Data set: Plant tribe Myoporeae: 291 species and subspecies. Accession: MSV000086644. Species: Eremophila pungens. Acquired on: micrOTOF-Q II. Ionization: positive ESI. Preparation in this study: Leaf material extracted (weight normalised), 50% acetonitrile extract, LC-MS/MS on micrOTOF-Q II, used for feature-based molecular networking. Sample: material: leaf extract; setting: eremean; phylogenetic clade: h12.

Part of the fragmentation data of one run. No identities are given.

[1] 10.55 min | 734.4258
mass_to_charge = { 323.1855,341.1948,342.1995,324.1898,376.2300,325.1886,359.2064,381.1937,343.2086,189.1565 };
rel_int = { 100.0,76.9,18.9,13.8,4.1,3.9,3.0,2.6,2.2,1.9 };

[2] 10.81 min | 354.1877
mass_to_charge = { 231.1010,203.1065,249.1096,71.0481,319.1526,221.1166,189.0876,205.1233,247.1256,239.1245 };
rel_int = { 100.0,77.7,56.0,42.6,29.1,24.7,18.7,15.2,14.7,14.6 };

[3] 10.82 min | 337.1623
mass_to_charge = { 203.1068,71.0493,231.1009,189.0895,221.1208,204.1070,249.1170,161.0971,185.0928,133.1010 };
rel_int = { 100.0,61.4,51.7,33.5,23.7,22.1,21.4,19.7,19.1,16.8 };

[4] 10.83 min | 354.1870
mass_to_charge = { 203.1053,231.1013,249.1137,71.0488,221.1182,319.1525,185.0971,161.0963,157.1025,189.0849 };
rel_int = { 100.0,88.7,55.2,29.5,25.3,21.2,14.3,14.0,12.3,9.7 };

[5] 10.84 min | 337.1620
mass_to_charge = { 203.1049,231.1021,71.0491,249.1125,189.0892,221.1167,161.0946,204.1074,107.0851,143.0931 };
rel_int = { 100.0,38.4,34.1,31.2,30.6,28.1,27.5,20.9,20.7,19.6 };

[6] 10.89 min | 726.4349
mass_to_charge = { 231.1358,319.1889,320.1940,232.1431,372.2417,145.0841,354.2187,337.2024,301.1817,193.1265 };
rel_int = { 100.0,84.8,17.4,17.3,14.8,13.4,8.5,7.3,6.8,6.7 };

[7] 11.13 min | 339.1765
mass_to_charge = { 205.1224,223.1317,251.1281,187.1104,321.1695,293.1751,233.1167,231.1398,71.0491,185.1339 };
rel_int = { 100.0,96.6,77.6,43.9,38.5,38.3,37.6,36.6,27.9,25.2 };

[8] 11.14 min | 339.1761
mass_to_charge = { 223.1326,205.1215,251.1265,187.1105,233.1171,221.1170,321.1668,71.0488,293.1766,224.1364 };
rel_int = { 100.0,92.5,76.5,46.5,37.2,26.7,26.3,24.9,23.3,20.4 };

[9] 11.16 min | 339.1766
mass_to_charge = { 223.1325,205.1217,251.1277,187.1108,233.1163,293.1740,221.1167,321.1683,71.0482,224.1368 };
rel_int = { 100.0,78.9,75.7,37.4,31.0,30.4,23.1,23.0,20.9,14.6 };

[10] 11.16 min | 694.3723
mass_to_charge = { 339.1801,321.1689,340.1811,341.1860,322.1706,321.2549,60.0749,356.2140 };
rel_int = { 100.0,19.5,16.4,4.3,3.5,1.6,1.2,1.2 };

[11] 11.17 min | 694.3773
mass_to_charge = { 339.1805,340.1847,321.1682,341.1870,322.1736,356.2064,354.1931,597.2513,527.2343,326.2386 };
rel_int = { 100.0,18.5,18.3,3.8,3.2,2.6,1.5,1.3,1.1,1.0 };

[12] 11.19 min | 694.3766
mass_to_charge = { 339.1804,340.1847,321.1690,356.2035,322.1713,341.1883,337.1665,321.2720,341.2897 };
rel_int = { 100.0,20.0,14.6,2.6,2.1,2.0,1.1,1.0,1.0 };

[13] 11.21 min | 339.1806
mass_to_charge = { 223.1325,205.1224,251.1269,233.1165,321.1685,187.1110,293.1761,71.0486,221.1167,177.0901 };
rel_int = { 100.0,81.2,79.0,45.3,44.7,42.8,36.5,35.5,30.1,18.2 };

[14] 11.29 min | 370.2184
mass_to_charge = { 247.1342,229.1245,317.1727,201.1278,187.1083,335.1821,219.1333,248.1304,173.1295,230.1195 };
rel_int = { 100.0,92.5,32.8,29.8,22.1,21.9,16.0,13.5,11.8,10.6 };

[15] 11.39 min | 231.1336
mass_to_charge = { 131.0841,91.0532,117.0681,145.1013,175.0751,129.0691,143.0865,116.0579,132.0897,173.0945 };
rel_int = { 100.0,40.9,23.7,22.6,18.7,15.9,9.5,9.4,8.8,8.8 };

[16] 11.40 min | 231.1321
mass_to_charge = { 131.0844,91.0545,117.0693,145.1014,132.0860,175.0747,129.0689,157.0650,105.0699,116.0599 };
rel_int = { 100.0,38.4,31.2,23.8,22.5,22.4,16.9,14.7,9.4,7.7 };

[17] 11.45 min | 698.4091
mass_to_charge = { 323.1851,341.1951,358.2174,324.1890,342.1991,359.2250,325.1865,235.1314,207.1364,323.3373 };
rel_int = { 100.0,39.8,29.1,20.3,8.2,6.1,2.9,1.9,1.7,1.4 };

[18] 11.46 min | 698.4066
mass_to_charge = { 323.1846,341.1934,324.1902,358.2211,342.2000,359.2275,343.2213,253.1499,360.2258,324.2785 };
rel_int = { 100.0,40.6,17.6,17.2,7.9,4.1,1.6,1.5,1.5,1.5 };

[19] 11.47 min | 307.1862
mass_to_charge = { 161.0959,163.1115,201.1290,219.1378,159.0776,71.0487,159.1169,173.1290,163.0743,143.0854 };
rel_int = { 100.0,97.6,76.7,66.2,48.1,36.7,35.6,34.0,29.3,28.8 };

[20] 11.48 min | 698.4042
mass_to_charge = { 323.1855,341.1966,324.1887,358.2224,342.2010,359.2253,253.1392,325.1984,343.1928,326.1989 };
rel_int = { 100.0,44.1,21.8,20.6,11.2,3.9,1.7,1.7,1.7,1.5 };

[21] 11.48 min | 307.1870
mass_to_charge = { 163.1113,161.0961,201.1279,219.1382,159.0779,159.1139,131.0846,71.0490,105.0685,143.0847 };
rel_int = { 100.0,87.5,63.8,61.9,51.3,47.9,38.7,33.7,32.8,28.2 };

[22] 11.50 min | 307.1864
mass_to_charge = { 163.1118,161.0957,219.1380,201.1261,71.0484,159.0796,131.0839,159.1143,145.0983,157.1002 };
rel_int = { 100.0,91.1,63.1,62.0,51.5,46.6,39.5,38.3,31.3,28.1 };

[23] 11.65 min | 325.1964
mass_to_charge = { 159.1146,119.0869,219.1382,133.1024,177.1298,237.1468,173.1276,201.1237,149.1316,105.0686 };
rel_int = { 100.0,59.9,56.2,49.6,32.1,29.7,29.0,26.2,23.9,23.8 };

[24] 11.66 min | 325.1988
mass_to_charge = { 159.1162,219.1380,119.0860,133.0997,237.1490,177.1282,173.1313,147.1167,161.0950,191.1432 };
rel_int = { 100.0,64.9,52.0,48.5,34.3,28.1,26.5,23.5,21.2,20.9 };

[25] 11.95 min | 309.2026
mass_to_charge = { 71.0485,203.1434,165.1260,147.1172,185.1301,204.1560,105.0694,145.1000,159.1145,163.1130 };
rel_int = { 100.0,58.6,55.0,26.4,19.5,14.3,14.2,14.1,13.5,10.5 };

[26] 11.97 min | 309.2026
mass_to_charge = { 71.0492,203.1433,165.1283,147.1176,145.0853,105.0699,159.1156,163.1108,109.0633,185.1289 };
rel_int = { 100.0,46.8,35.5,20.0,14.1,11.0,10.4,9.8,9.3,8.2 };

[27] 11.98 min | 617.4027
mass_to_charge = { 145.0864,203.1429,165.1269,309.2066,71.0482,204.1442,146.0901,291.1926,310.2086,166.1292 };
rel_int = { 100.0,78.6,57.4,33.6,14.2,12.8,9.9,7.3,7.2,3.9 };

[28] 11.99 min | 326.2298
mass_to_charge = { 71.0484,203.1454,145.0858,165.1262,204.1436,185.1337,159.1170,147.1171,161.1292,157.0951 };
rel_int = { 100.0,88.0,74.3,57.0,17.6,15.1,14.7,10.4,10.0,9.4 };

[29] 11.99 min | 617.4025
mass_to_charge = { 203.1429,145.0852,165.1265,309.2051,204.1453,291.1938,71.0496,166.1318,310.2077,146.0873 };
rel_int = { 100.0,90.5,56.2,34.4,15.4,10.3,10.2,7.0,4.8,4.7 };

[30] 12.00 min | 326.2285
mass_to_charge = { 71.0491,203.1421,165.1260,145.0860,147.1157,204.1457,185.1334,166.1329,109.0647,201.1238 };
rel_int = { 100.0,78.0,47.5,33.1,14.5,9.0,8.8,7.0,5.9,5.3 };
